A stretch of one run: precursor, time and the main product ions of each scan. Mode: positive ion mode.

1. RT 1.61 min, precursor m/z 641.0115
602.0210 / 100; 252.9330 / 26; 604.0469 / 23; 603.0401 / 23; 517.9789 / 21; 622.0558 / 18; 480.5643 / 17; 514.1470 / 16; 455.9904 / 16; 393.9537 / 15

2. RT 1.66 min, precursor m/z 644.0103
644.0068 / 100; 602.0191 / 80; 290.9879 / 23; 349.0118 / 20; 543.0184 / 17; 622.0710 / 16; 541.0287 / 16; 279.9654 / 15; 457.9824 / 15; 394.9596 / 13

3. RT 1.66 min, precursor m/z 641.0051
602.0391 / 100; 601.9786 / 78; 603.0061 / 41; 410.7665 / 25; 478.0175 / 21; 272.9946 / 20; 451.1593 / 18; 562.0354 / 17; 258.9160 / 17; 499.9618 / 17

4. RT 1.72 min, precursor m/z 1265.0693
644.0062 / 100; 644.1040 / 28; 643.9127 / 19; 809.8408 / 17; 618.1783 / 17; 807.0541 / 16; 602.7683 / 16; 639.6860 / 15; 1106.8370 / 15; 840.3350 / 14

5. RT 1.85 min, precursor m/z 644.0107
644.0120 / 100; 602.0162 / 57; 602.0662 / 39; 603.0267 / 29; 639.9742 / 25; 248.9910 / 21; 574.9749 / 20; 311.9404 / 17; 604.0314 / 15; 271.9316 / 14

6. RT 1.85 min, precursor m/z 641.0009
602.0340 / 100; 582.0378 / 25; 228.9728 / 18; 641.0076 / 16; 234.9168 / 15; 259.9353 / 15; 552.0157 / 15; 601.8976 / 15; 412.8777 / 14; 622.1486 / 14

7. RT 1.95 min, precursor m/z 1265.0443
644.0151 / 100; 798.3073 / 13; 645.0429 / 12; 569.0822 / 11; 645.0068 / 11; 171.0988 / 11; 998.7466 / 11; 281.9096 / 10; 908.6505 / 10; 969.7589 / 8

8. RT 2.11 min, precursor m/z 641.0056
602.0248 / 100; 603.0488 / 44; 138.9679 / 37; 214.0955 / 35; 309.1049 / 33; 394.7625 / 33; 493.1203 / 33; 283.0877 / 33; 508.9692 / 32; 582.0143 / 30

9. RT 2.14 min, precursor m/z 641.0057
601.9830 / 100; 603.0219 / 72; 602.0219 / 66; 319.0468 / 56; 443.9946 / 42; 289.9970 / 39; 354.0004 / 37; 619.9816 / 30; 323.0064 / 26; 602.1472 / 23

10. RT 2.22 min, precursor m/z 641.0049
602.0461 / 100; 602.0279 / 93; 601.9691 / 43; 582.0188 / 25; 515.0413 / 18; 582.0661 / 17; 493.1893 / 16; 576.8767 / 16; 393.9828 / 15; 581.9522 / 13

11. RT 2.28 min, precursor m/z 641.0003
602.0338 / 100; 393.9740 / 13; 490.1636 / 10; 602.1547 / 9; 186.0247 / 9; 562.1564 / 8; 604.0311 / 8; 623.0332 / 8; 537.1320 / 8; 541.3068 / 7

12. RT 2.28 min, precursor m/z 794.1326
144.0818 / 100; 173.1085 / 49; 622.0186 / 22; 145.0847 / 16; 713.9733 / 16; 466.0868 / 14; 520.0145 / 10; 476.9866 / 9; 667.7726 / 8; 173.0699 / 8

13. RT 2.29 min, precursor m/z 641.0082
602.0176 / 100; 603.0303 / 18; 454.5017 / 13; 562.0139 / 12; 330.9838 / 12; 362.6792 / 11; 413.9962 / 10; 318.9924 / 10; 469.2845 / 10; 583.0690 / 10

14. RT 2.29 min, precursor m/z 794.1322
173.1085 / 100; 144.0837 / 53; 622.0338 / 32; 711.9336 / 22; 210.0535 / 17; 174.1130 / 17; 473.1879 / 13; 623.0258 / 13; 215.0266 / 12; 715.9511 / 12

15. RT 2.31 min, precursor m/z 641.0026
602.0166 / 100; 215.0233 / 20; 640.9996 / 15; 352.0151 / 14; 574.1041 / 10; 269.9688 / 10; 414.9500 / 10; 474.1001 / 9; 493.9293 / 9; 461.1577 / 8

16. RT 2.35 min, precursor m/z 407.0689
215.0380 / 100; 217.0438 / 15; 234.9368 / 12; 145.9908 / 12; 144.0093 / 12; 289.9896 / 11; 216.0440 / 11; 270.8605 / 10; 207.0789 / 10; 339.2304 / 10

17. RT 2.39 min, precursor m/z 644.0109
644.0137 / 100; 602.0204 / 74; 603.0219 / 19; 639.9582 / 17; 351.9609 / 15; 238.0219 / 14; 277.9602 / 13; 265.9480 / 13; 454.1551 / 13; 526.0567 / 13

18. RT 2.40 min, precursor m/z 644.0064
644.0116 / 100; 602.0131 / 79; 478.0567 / 17; 640.9866 / 17; 640.0016 / 16; 429.2161 / 15; 617.9947 / 13; 346.0797 / 13; 456.0003 / 13; 314.8867 / 13

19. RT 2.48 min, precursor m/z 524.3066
314.1725 / 100; 217.1152 / 56; 167.1228 / 22; 211.1529 / 16; 450.9674 / 13; 442.1751 / 12; 428.2567 / 11; 308.2021 / 10; 296.1700 / 10; 308.8813 / 10

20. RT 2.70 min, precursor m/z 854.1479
644.0112 / 100; 154.0464 / 16; 622.0386 / 15; 437.0623 / 14; 705.9823 / 13; 252.9963 / 12; 373.1608 / 12; 763.0483 / 12; 233.0750 / 11; 743.3036 / 11

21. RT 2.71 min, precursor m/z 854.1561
644.0153 / 100; 422.9526 / 15; 429.2350 / 13; 643.3325 / 12; 233.0831 / 12; 583.0301 / 11; 497.0347 / 11; 773.9249 / 10; 518.9109 / 10; 646.0306 / 10

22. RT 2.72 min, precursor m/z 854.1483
644.0031 / 100; 343.9142 / 15; 407.1040 / 14; 644.9669 / 14; 201.0948 / 12; 678.0010 / 12; 350.8312 / 11; 227.1146 / 11; 236.1326 / 10; 237.1546 / 10

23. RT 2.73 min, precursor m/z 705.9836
644.0216 / 100; 705.9840 / 69; 602.0065 / 27; 300.0472 / 17; 351.1141 / 17; 517.7649 / 16; 517.9776 / 15; 265.0813 / 14; 474.5675 / 13; 498.6539 / 13

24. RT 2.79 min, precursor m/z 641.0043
602.0320 / 100; 603.0389 / 41; 582.0154 / 17; 617.0367 / 12; 604.0302 / 10; 637.9662 / 9; 447.6837 / 9; 230.0157 / 9; 393.9529 / 9; 502.7070 / 8

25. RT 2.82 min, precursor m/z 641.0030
602.0217 / 100; 641.0070 / 18; 603.0230 / 9; 383.1662 / 8; 518.0112 / 7; 610.0869 / 7; 562.0078 / 7; 581.9957 / 6; 582.1197 / 6; 469.9606 / 6

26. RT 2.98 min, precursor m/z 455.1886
239.0821 / 100; 240.0927 / 13; 301.1120 / 13; 242.1198 / 12; 241.0951 / 11; 258.9282 / 11; 279.9704 / 10; 168.1291 / 9; 147.0711 / 9; 234.1468 / 8

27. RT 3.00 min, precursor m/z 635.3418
314.1657 / 100; 217.1196 / 78; 296.1734 / 27; 315.1613 / 21; 195.1180 / 20; 181.1031 / 14; 211.1052 / 13; 316.2117 / 13; 199.1131 / 13; 393.2317 / 12

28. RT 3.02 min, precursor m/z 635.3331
314.1820 / 100; 314.1573 / 71; 217.1268 / 60; 217.1041 / 32; 315.1697 / 17; 599.3911 / 17; 419.2233 / 16; 211.1532 / 13; 391.2452 / 11; 315.2005 / 11

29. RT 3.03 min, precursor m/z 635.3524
314.1696 / 100; 217.1217 / 40; 296.1547 / 17; 315.1909 / 12; 448.9823 / 10; 191.0040 / 9; 211.1364 / 9; 183.1507 / 8; 199.0896 / 8; 268.1795 / 7

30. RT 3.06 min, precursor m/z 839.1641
218.1207 / 100; 507.0989 / 18; 219.1123 / 17; 367.9228 / 16; 225.1316 / 15; 419.0498 / 15; 504.6105 / 14; 826.2806 / 14; 166.1691 / 14; 388.9368 / 14

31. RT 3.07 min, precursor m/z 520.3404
133.0836 / 100; 213.1208 / 18; 305.0977 / 17; 227.1359 / 15; 252.8079 / 15; 218.1201 / 14; 237.0084 / 14; 177.1138 / 14; 503.2758 / 13; 324.2267 / 13

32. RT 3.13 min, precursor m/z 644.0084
602.0087 / 100; 643.9998 / 95; 518.0095 / 30; 541.9810 / 28; 539.9706 / 28; 514.9214 / 24; 619.9907 / 23; 419.1765 / 21; 519.9289 / 21; 524.1048 / 21

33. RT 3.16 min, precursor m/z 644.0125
602.0186 / 100; 644.0070 / 60; 603.0187 / 37; 540.0251 / 20; 320.9685 / 20; 558.3238 / 17; 183.9802 / 17; 438.5188 / 16; 289.9703 / 16; 280.9782 / 15

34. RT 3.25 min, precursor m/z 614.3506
614.3423 / 100; 299.2248 / 14; 599.2522 / 10; 176.0869 / 9; 192.8812 / 8; 546.6187 / 7; 382.1151 / 7; 441.1436 / 7; 539.1154 / 7; 249.1266 / 7

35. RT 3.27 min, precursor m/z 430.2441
216.1177 / 100; 159.0646 / 36; 217.1200 / 20; 115.0394 / 14; 123.1136 / 13; 430.2410 / 10; 242.1641 / 8; 242.1301 / 7; 177.1028 / 6; 216.0777 / 5

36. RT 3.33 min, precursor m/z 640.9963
602.0536 / 100; 601.9697 / 85; 603.0654 / 32; 603.0037 / 28; 315.0957 / 22; 338.2237 / 20; 417.1252 / 19; 515.0355 / 19; 301.1249 / 18; 318.8963 / 17

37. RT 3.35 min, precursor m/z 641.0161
602.0289 / 100; 603.0450 / 30; 582.0391 / 20; 291.8980 / 16; 289.9833 / 15; 290.9640 / 15; 418.0818 / 14; 539.9958 / 14; 478.0164 / 13; 348.9757 / 13

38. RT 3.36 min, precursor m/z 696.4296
133.0886 / 100; 679.4490 / 26; 132.0711 / 22; 131.0745 / 19; 134.0971 / 18; 223.1555 / 18; 235.1155 / 18; 393.9752 / 17; 190.0253 / 17; 177.1097 / 16

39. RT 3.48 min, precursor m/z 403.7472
177.1079 / 100; 133.0760 / 87; 133.1007 / 75; 125.0659 / 53; 156.1041 / 51; 116.0611 / 50; 262.1273 / 50; 144.0720 / 49; 372.9351 / 48; 152.1331 / 47

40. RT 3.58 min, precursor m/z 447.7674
133.0841 / 100; 221.1402 / 80; 177.1130 / 54; 210.1172 / 38; 425.7256 / 38; 117.0938 / 37; 166.0897 / 36; 265.1596 / 34; 131.0664 / 31; 322.0721 / 31

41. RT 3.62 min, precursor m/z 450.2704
133.0874 / 100; 229.1448 / 21; 263.1351 / 20; 99.9867 / 20; 111.0687 / 17; 270.2759 / 17; 266.1779 / 16; 177.1153 / 16; 159.0962 / 15; 189.0538 / 15

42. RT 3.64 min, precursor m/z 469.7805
144.0729 / 100; 270.1532 / 90; 188.0965 / 83; 158.0194 / 64; 133.1034 / 63; 315.6616 / 62; 133.0853 / 60; 292.8704 / 59; 130.9681 / 54; 412.2442 / 54

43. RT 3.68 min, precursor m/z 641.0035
602.0312 / 100; 641.0026 / 23; 603.0302 / 17; 581.9940 / 17; 117.0947 / 15; 373.9755 / 15; 250.9393 / 14; 192.9598 / 13; 125.9918 / 12; 291.9096 / 12

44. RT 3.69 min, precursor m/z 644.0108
602.0181 / 100; 644.0120 / 59; 582.0126 / 27; 455.9929 / 26; 602.0674 / 25; 566.7357 / 15; 308.9973 / 15; 540.0323 / 14; 458.7746 / 13; 417.7007 / 13

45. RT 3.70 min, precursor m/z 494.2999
133.0862 / 100; 177.1121 / 26; 102.0664 / 18; 131.0690 / 12; 347.7571 / 11; 144.0764 / 10; 491.7743 / 10; 124.0779 / 9; 199.1018 / 9; 120.0818 / 8

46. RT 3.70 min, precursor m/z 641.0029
602.0255 / 100; 603.0296 / 24; 329.9992 / 19; 389.2107 / 17; 521.1938 / 17; 135.1019 / 16; 477.9964 / 15; 602.1000 / 14; 320.1161 / 14; 577.1125 / 14

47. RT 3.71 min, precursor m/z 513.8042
133.0881 / 100; 144.0757 / 39; 178.1155 / 38; 177.1132 / 34; 221.1350 / 27; 283.1866 / 23; 188.0992 / 21; 199.1024 / 20; 254.0953 / 19; 341.0883 / 18

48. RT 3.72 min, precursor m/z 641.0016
602.0274 / 100; 455.9897 / 18; 396.9739 / 13; 454.1502 / 12; 300.9792 / 11; 166.0901 / 10; 562.0267 / 10; 374.9713 / 9; 637.9797 / 9; 541.9872 / 9

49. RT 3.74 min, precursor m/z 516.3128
133.0850 / 100; 177.1133 / 49; 102.0709 / 20; 350.6673 / 17; 317.9624 / 17; 174.0552 / 17; 400.8774 / 16; 136.0875 / 14; 140.0724 / 14; 175.0997 / 12

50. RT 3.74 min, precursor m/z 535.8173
133.0875 / 100; 177.1124 / 61; 188.1019 / 37; 166.0848 / 27; 155.1017 / 18; 283.1751 / 15; 122.0625 / 15; 513.7656 / 15; 276.1092 / 14; 287.1475 / 14

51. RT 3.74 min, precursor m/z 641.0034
602.0191 / 100; 603.0225 / 30; 131.0678 / 10; 120.1091 / 9; 559.0163 / 8; 603.9618 / 8; 541.0208 / 7; 578.9733 / 7; 562.0331 / 7; 602.1911 / 7

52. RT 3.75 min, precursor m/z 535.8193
133.0878 / 100; 177.1077 / 58; 124.0883 / 25; 265.1496 / 25; 250.9523 / 22; 188.0930 / 22; 229.0355 / 19; 209.1121 / 19; 308.9445 / 19; 411.1974 / 18

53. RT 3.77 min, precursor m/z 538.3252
133.0915 / 100; 124.0842 / 59; 177.1113 / 48; 221.1421 / 19; 313.0716 / 16; 144.0803 / 16; 332.0270 / 15; 155.1047 / 15; 353.2338 / 15; 130.0166 / 14

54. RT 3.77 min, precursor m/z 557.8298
133.0861 / 100; 177.1171 / 39; 166.0897 / 28; 210.1119 / 18; 221.1428 / 17; 117.0764 / 16; 288.1545 / 16; 218.0994 / 16; 144.0718 / 15; 375.1000 / 15

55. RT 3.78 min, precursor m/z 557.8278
133.0868 / 100; 177.1159 / 52; 102.0655 / 27; 479.9919 / 20; 124.0801 / 18; 393.0624 / 18; 135.0979 / 16; 144.0826 / 15; 169.1205 / 14; 288.1956 / 14

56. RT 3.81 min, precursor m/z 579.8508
133.0854 / 100; 177.1209 / 55; 177.1017 / 51; 166.0843 / 30; 463.0508 / 24; 399.0255 / 23; 117.0876 / 22; 224.1025 / 22; 306.1698 / 21; 238.9564 / 20

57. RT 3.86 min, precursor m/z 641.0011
601.9910 / 100; 602.0880 / 65; 602.1476 / 30; 478.0098 / 28; 582.0051 / 26; 301.0631 / 25; 601.8893 / 23; 467.8543 / 22; 539.9482 / 22; 537.3132 / 22

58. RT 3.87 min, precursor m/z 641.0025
601.9923 / 100; 602.0865 / 53; 604.0175 / 29; 144.0748 / 24; 173.0731 / 23; 603.0619 / 23; 435.9917 / 21; 475.4828 / 21; 359.1125 / 20; 157.0080 / 19

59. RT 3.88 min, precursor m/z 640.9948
602.0078 / 100; 640.9946 / 84; 603.0050 / 26; 124.0747 / 16; 310.0395 / 15; 527.7739 / 15; 595.0194 / 14; 622.0032 / 14; 133.0871 / 14; 638.8776 / 14

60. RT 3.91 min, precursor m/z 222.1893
222.1883 / 100; 166.1258 / 14; 110.0672 / 9; 149.1119 / 9; 149.0995 / 9; 185.0452 / 8; 215.8851 / 8; 166.9757 / 8; 158.0234 / 7; 179.1272 / 6

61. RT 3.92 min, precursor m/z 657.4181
133.0855 / 100; 134.0886 / 22; 177.1080 / 18; 113.0584 / 15; 283.1736 / 14; 120.0768 / 13; 144.0756 / 13; 230.8405 / 13; 510.9681 / 12; 474.8932 / 12

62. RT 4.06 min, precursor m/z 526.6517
133.0859 / 100; 177.1125 / 45; 146.0871 / 29; 124.0755 / 19; 317.8345 / 15; 438.2083 / 15; 271.9968 / 14; 514.7903 / 14; 323.2276 / 14; 135.0948 / 14

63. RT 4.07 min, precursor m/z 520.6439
133.0839 / 100; 177.1094 / 54; 102.0634 / 14; 239.1106 / 13; 353.0018 / 12; 128.0690 / 12; 355.1156 / 11; 239.1410 / 11; 148.0140 / 10; 321.2226 / 10

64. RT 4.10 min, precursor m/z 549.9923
133.0848 / 100; 177.1115 / 82; 117.0855 / 54; 221.1366 / 44; 178.1151 / 32; 111.0702 / 28; 493.9973 / 26; 102.0697 / 24; 492.1231 / 24; 535.1583 / 21

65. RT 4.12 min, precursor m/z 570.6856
133.0839 / 100; 131.0723 / 26; 177.1121 / 25; 143.0597 / 22; 438.1665 / 22; 113.0605 / 20; 553.2167 / 19; 265.1817 / 17; 221.1380 / 16; 311.0077 / 15

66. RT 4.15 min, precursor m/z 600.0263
133.0882 / 100; 177.1061 / 70; 146.0993 / 44; 573.0095 / 29; 331.1718 / 24; 558.0192 / 21; 111.0722 / 20; 324.9631 / 19; 393.0890 / 19; 556.3527 / 19

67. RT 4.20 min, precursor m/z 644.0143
602.0390 / 100; 133.0854 / 95; 644.0120 / 78; 113.0532 / 61; 133.1077 / 30; 394.2146 / 29; 544.9844 / 25; 597.9844 / 24; 313.0420 / 24; 155.0984 / 24

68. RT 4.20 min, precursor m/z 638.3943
133.0906 / 100; 102.0690 / 45; 177.1165 / 44; 602.0456 / 36; 602.0113 / 28; 221.1393 / 19; 210.1246 / 16; 164.1003 / 15; 212.0007 / 15; 124.0807 / 15

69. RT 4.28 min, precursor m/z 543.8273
133.0814 / 100; 177.1072 / 39; 124.0854 / 26; 134.0846 / 21; 155.0965 / 21; 188.1045 / 20; 350.1986 / 19; 102.0665 / 19; 219.1100 / 18; 393.2014 / 18

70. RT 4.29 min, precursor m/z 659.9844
602.0229 / 100; 133.0862 / 32; 226.8176 / 25; 560.5703 / 23; 338.0858 / 21; 603.0530 / 20; 170.0261 / 17; 133.9922 / 17; 574.0565 / 16; 290.0182 / 16

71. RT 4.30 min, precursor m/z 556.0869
133.0883 / 100; 177.1092 / 31; 131.0727 / 28; 221.1441 / 20; 124.0789 / 19; 265.1568 / 18; 175.0707 / 17; 102.0692 / 17; 216.1255 / 17; 210.1195 / 15

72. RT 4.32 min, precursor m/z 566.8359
133.0867 / 100; 177.1034 / 31; 122.0635 / 26; 124.0851 / 18; 146.0837 / 18; 565.2556 / 16; 221.1422 / 15; 134.1096 / 14; 146.0950 / 13; 134.0907 / 13

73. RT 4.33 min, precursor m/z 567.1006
133.0870 / 100; 177.1093 / 45; 113.0580 / 35; 159.1002 / 31; 331.1750 / 27; 246.1201 / 25; 102.0694 / 24; 243.1472 / 22; 95.0608 / 21; 244.9598 / 20

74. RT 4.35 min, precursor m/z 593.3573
133.0850 / 100; 177.1063 / 40; 166.0854 / 33; 331.1838 / 27; 221.1232 / 26; 277.0826 / 24; 131.0757 / 23; 459.4630 / 22; 168.0884 / 21; 113.0649 / 20

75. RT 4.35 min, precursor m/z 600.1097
133.0860 / 100; 177.1119 / 46; 102.0606 / 22; 581.4648 / 15; 175.1027 / 13; 168.1156 / 13; 551.2900 / 13; 131.0749 / 13; 146.0896 / 13; 117.0979 / 12

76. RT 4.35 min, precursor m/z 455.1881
455.1886 / 100; 416.2070 / 13; 267.1178 / 12; 426.1707 / 8; 409.1038 / 7; 408.2151 / 7; 419.3504 / 7; 423.2216 / 7; 238.9508 / 7; 452.3152 / 7

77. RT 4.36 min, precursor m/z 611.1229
133.0853 / 100; 177.1136 / 47; 102.0697 / 45; 221.1179 / 21; 155.0933 / 17; 152.0674 / 15; 236.0570 / 13; 179.0314 / 13; 609.3422 / 13; 437.2098 / 12

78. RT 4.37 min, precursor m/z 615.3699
177.1088 / 100; 133.0848 / 90; 102.0702 / 81; 166.0889 / 62; 210.1195 / 45; 221.1401 / 39; 309.1952 / 33; 199.1229 / 30; 302.1057 / 26; 221.1139 / 25

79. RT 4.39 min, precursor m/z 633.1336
133.0858 / 100; 177.1120 / 39; 283.1765 / 22; 168.1057 / 17; 196.0880 / 16; 166.0916 / 11; 155.0995 / 10; 214.0468 / 9; 124.0801 / 9; 317.0633 / 8

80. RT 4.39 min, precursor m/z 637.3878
133.0915 / 100; 177.1176 / 85; 144.0787 / 27; 221.1474 / 22; 146.0979 / 16; 166.0909 / 15; 124.0858 / 13; 102.0723 / 12; 622.0018 / 12; 284.1770 / 11

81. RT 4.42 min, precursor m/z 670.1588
622.0180 / 100; 623.0261 / 26; 133.0832 / 22; 177.1069 / 20; 624.0380 / 6; 117.0929 / 6; 621.9030 / 5; 177.0781 / 4; 144.0711 / 4

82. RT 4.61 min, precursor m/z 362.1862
203.0241 / 100; 185.0155 / 73; 257.1311 / 54; 248.1285 / 49; 221.0447 / 39; 166.9943 / 36; 133.1006 / 32; 285.1003 / 25; 124.1049 / 23; 205.0336 / 23

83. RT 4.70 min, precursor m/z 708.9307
133.0844 / 100; 177.1124 / 52; 221.1337 / 47; 367.9744 / 32; 705.9603 / 31; 705.9971 / 27; 271.1347 / 27; 644.9993 / 22; 440.9982 / 21; 177.0843 / 21

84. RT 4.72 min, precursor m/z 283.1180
119.0484 / 100; 120.0535 / 23; 225.0233 / 20; 149.1241 / 16; 137.0682 / 16; 137.0927 / 15; 265.0084 / 15; 200.1129 / 14; 138.1025 / 13; 212.0225 / 12

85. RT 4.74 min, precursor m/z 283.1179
119.0526 / 100; 120.0539 / 10; 177.1352 / 10; 167.9939 / 10; 180.1440 / 9; 149.1326 / 8; 101.0185 / 7; 136.1134 / 6; 118.9567 / 6; 153.0871 / 6

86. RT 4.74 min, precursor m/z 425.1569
425.1621 / 100; 119.0443 / 11; 289.9856 / 11; 221.0717 / 10; 384.0348 / 10; 250.9347 / 10; 120.0517 / 9; 306.1013 / 9; 289.0013 / 9; 332.2327 / 9

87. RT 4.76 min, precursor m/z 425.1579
425.1560 / 100; 331.2115 / 11; 167.0556 / 10; 323.1679 / 10; 119.0515 / 9; 168.0847 / 9; 182.0971 / 9; 291.1620 / 9; 154.0221 / 8; 120.0549 / 8

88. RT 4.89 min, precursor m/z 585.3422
216.1246 / 100; 371.2149 / 43; 123.1194 / 41; 585.3435 / 28; 558.0149 / 26; 159.0632 / 15; 145.0540 / 15; 217.1229 / 13; 159.0813 / 11; 162.0738 / 10

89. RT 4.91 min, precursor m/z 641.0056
602.0208 / 100; 116.9211 / 16; 405.7775 / 13; 481.0417 / 13; 579.0087 / 12; 145.0869 / 12; 613.2810 / 11; 351.1766 / 11; 113.0613 / 10; 582.0128 / 10

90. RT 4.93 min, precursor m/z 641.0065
602.0241 / 100; 640.9998 / 79; 188.9173 / 25; 474.8047 / 25; 264.1230 / 24; 600.0553 / 22; 221.1190 / 22; 553.0449 / 19; 500.7664 / 19; 323.1257 / 19

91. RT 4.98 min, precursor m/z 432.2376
105.0705 / 100; 121.0662 / 26; 147.0648 / 11; 267.1199 / 10; 103.0528 / 9; 106.0751 / 8; 119.0501 / 7; 129.0561 / 6; 387.1794 / 6; 105.0962 / 6

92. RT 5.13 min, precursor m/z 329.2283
185.0277 / 100; 133.0982 / 81; 119.0529 / 79; 226.9353 / 76; 202.1111 / 71; 303.0724 / 70; 209.1400 / 69; 181.1050 / 67; 200.1573 / 64; 233.1896 / 62

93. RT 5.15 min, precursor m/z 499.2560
339.1861 / 100; 323.0550 / 92; 433.0557 / 90; 456.1513 / 89; 255.1031 / 86; 234.1208 / 80; 380.0368 / 79; 200.1563 / 76; 402.1156 / 75; 209.1160 / 68

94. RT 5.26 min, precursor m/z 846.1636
644.0137 / 100; 225.1428 / 17; 645.0189 / 14; 147.0424 / 13; 355.0723 / 9; 590.1486 / 7; 646.0110 / 7; 484.2050 / 6; 327.1214 / 6; 536.2573 / 6

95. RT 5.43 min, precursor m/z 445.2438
173.0804 / 100; 155.0713 / 88; 217.1066 / 77; 255.1601 / 31; 101.0611 / 28; 111.0474 / 24; 345.1627 / 23; 445.2420 / 22; 129.0558 / 19; 156.0737 / 13

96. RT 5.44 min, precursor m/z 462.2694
155.0677 / 100; 217.1060 / 91; 173.0804 / 86; 445.2387 / 76; 345.1551 / 33; 111.0439 / 28; 401.2129 / 24; 119.0836 / 22; 120.0898 / 20; 255.1549 / 20

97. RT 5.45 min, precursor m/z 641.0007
168.0680 / 100; 327.1046 / 56; 602.0320 / 55; 249.0657 / 38; 291.0769 / 38; 249.0892 / 36; 309.1107 / 36; 193.1071 / 30; 273.0767 / 24; 601.9574 / 24

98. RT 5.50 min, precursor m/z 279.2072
152.1060 / 100; 158.9964 / 20; 134.0937 / 19; 136.0205 / 18; 189.0430 / 17; 149.0220 / 15; 128.0677 / 15; 106.0626 / 13; 201.0457 / 12; 124.1116 / 11

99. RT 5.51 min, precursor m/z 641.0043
602.0181 / 100; 168.0644 / 64; 641.0014 / 61; 327.0943 / 36; 412.7348 / 28; 291.0753 / 24; 150.0537 / 23; 422.1445 / 22; 249.0642 / 21; 603.0099 / 21

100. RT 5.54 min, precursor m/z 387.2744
387.2781 / 100; 211.0418 / 14; 344.1626 / 11; 179.0727 / 11; 275.0666 / 10; 385.3243 / 10; 295.1271 / 10; 305.1084 / 10; 190.9509 / 9; 205.1410 / 9

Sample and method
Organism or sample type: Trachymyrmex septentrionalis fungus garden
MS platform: maXis
Sample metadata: extract: dichloromethane-methanol 2:1; method: reverse phase C18, ESI positive, maXis Q-TOF; material: fungus garden; latitude and longitude as deposited: 34.58 N, 78.45 W
Title: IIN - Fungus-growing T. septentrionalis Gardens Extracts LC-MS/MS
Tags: Trachymyrmex septentrionalis, Fungus-growing ants
Accession: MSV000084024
